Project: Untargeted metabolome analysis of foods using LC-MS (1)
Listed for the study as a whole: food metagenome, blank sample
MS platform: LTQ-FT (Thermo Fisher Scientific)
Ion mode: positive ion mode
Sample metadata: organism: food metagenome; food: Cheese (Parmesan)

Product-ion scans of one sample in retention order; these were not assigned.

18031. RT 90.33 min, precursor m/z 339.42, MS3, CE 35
strong (>30%): 148.959 247.344 263.368 265.324
medium (5-30%): 121.306 123.201 189.253 245.210 251.342 279.115

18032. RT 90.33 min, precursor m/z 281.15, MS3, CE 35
strong (>30%): 263.234
medium (5-30%): 90.170 109.943 143.239 168.881 178.973 185.111 188.854 192.965 245.374

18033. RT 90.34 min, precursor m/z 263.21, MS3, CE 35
strong (>30%): 245.299
medium (5-30%): 121.021 135.032 189.134
weak (<5%): 165.132 179.195

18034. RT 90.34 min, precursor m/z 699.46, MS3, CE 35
strong (>30%): 401.207 595.410
medium (5-30%): 221.215 255.197 271.250 355.388 403.228 491.430 506.847 655.447

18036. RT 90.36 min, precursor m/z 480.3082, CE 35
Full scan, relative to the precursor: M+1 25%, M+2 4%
strong (>30%): 339.317 462.297
medium (5-30%): 419.216

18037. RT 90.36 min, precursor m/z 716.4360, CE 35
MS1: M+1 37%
strong (>30%): 699.329
medium (5-30%): 373.282 555.467 595.168

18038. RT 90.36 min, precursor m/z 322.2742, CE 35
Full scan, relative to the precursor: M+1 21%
strong (>30%): 304.339
medium (5-30%): 246.968 291.206
weak (<5%): 212.927 276.340 286.182

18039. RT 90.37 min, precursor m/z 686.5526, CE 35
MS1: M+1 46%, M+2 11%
strong (>30%): 355.327 411.397 521.404 522.730 549.715 599.690 631.565 637.577 638.535 668.640

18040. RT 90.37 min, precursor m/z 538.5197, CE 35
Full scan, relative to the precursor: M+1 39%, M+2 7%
strong (>30%): 521.356
medium (5-30%): 479.546 503.532

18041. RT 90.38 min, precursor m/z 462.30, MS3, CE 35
strong (>30%): 419.098
medium (5-30%): 265.403 308.343

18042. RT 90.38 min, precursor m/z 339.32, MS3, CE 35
strong (>30%): 106.962 108.991 121.057 134.935 151.075 177.139 265.311 285.459
medium (5-30%): 119.240 247.242

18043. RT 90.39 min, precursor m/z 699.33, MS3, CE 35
strong (>30%): 595.326
medium (5-30%): 225.219 297.005 373.181 417.008 507.069 551.555 593.070 625.095
weak (<5%): 251.212

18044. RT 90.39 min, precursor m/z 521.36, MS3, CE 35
strong (>30%): 264.281 265.252 503.454
medium (5-30%): 236.366 237.546 247.043 283.492 404.097 437.527 491.490

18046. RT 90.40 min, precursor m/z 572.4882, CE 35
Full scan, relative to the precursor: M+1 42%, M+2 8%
strong (>30%): 327.380 383.450 439.409
medium (5-30%): 299.240 355.393 387.395 411.451 467.312 554.233

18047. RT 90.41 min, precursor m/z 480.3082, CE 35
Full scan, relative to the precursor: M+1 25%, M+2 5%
strong (>30%): 462.224
medium (5-30%): 419.332

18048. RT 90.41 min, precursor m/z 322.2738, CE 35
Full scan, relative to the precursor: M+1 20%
strong (>30%): 276.146 291.192
medium (5-30%): 166.181 220.209 245.169 263.286 280.291 281.281 288.164 305.234

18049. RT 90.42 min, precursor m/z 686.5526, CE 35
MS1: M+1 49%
strong (>30%): 355.353 356.390 383.260 409.269 549.690 599.647 637.812 669.307
medium (5-30%): 551.864 559.869

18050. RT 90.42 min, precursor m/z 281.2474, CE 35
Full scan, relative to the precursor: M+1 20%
strong (>30%): 264.242
medium (5-30%): 226.203
weak (<5%): 198.075 211.026 212.164

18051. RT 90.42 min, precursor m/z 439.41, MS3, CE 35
strong (>30%): 155.063
medium (5-30%): 182.979 211.316 239.252
weak (<5%): 192.924

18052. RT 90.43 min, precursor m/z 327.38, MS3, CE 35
strong (>30%): 98.793 154.994
medium (5-30%): 95.098 127.006 136.961

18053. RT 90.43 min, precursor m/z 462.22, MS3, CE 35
strong (>30%): 419.233
medium (5-30%): 265.178 308.450 339.238
weak (<5%): 444.376

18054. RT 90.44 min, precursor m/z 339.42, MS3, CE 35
strong (>30%): 149.092 247.150 265.426 321.419
medium (5-30%): 106.859 120.918 135.122 137.002 163.188 233.104

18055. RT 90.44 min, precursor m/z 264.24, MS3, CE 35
strong (>30%): 246.310
medium (5-30%): 149.119

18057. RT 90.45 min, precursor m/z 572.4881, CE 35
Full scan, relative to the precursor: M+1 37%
strong (>30%): 327.315 383.322 439.460
medium (5-30%): 299.252 355.360 387.284 411.389 554.234

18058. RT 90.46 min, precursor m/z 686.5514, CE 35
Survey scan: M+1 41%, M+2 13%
strong (>30%): 372.727 383.413 426.388 549.667 566.764 617.478 637.364 677.003
medium (5-30%): 335.373 521.194

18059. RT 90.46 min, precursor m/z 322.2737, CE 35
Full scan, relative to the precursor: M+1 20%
strong (>30%): 304.284
medium (5-30%): 111.090 166.101 179.180 220.176 252.175 263.255 276.162 291.252 320.349

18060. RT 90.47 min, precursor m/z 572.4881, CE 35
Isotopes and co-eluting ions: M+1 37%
strong (>30%): 327.284 439.453 440.422
medium (5-30%): 299.287 328.305 355.398 383.361 384.374 411.391 412.458

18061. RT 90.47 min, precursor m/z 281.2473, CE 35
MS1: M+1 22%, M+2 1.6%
strong (>30%): 264.253
medium (5-30%): 226.169
weak (<5%): 197.844 212.177 222.099

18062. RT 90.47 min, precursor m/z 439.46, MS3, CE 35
strong (>30%): 155.012 211.177
medium (5-30%): 129.049 139.114 182.938 238.953 285.180

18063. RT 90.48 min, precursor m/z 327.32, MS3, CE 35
strong (>30%): 154.946
medium (5-30%): 92.920 94.750 97.039 98.976 126.793 137.283
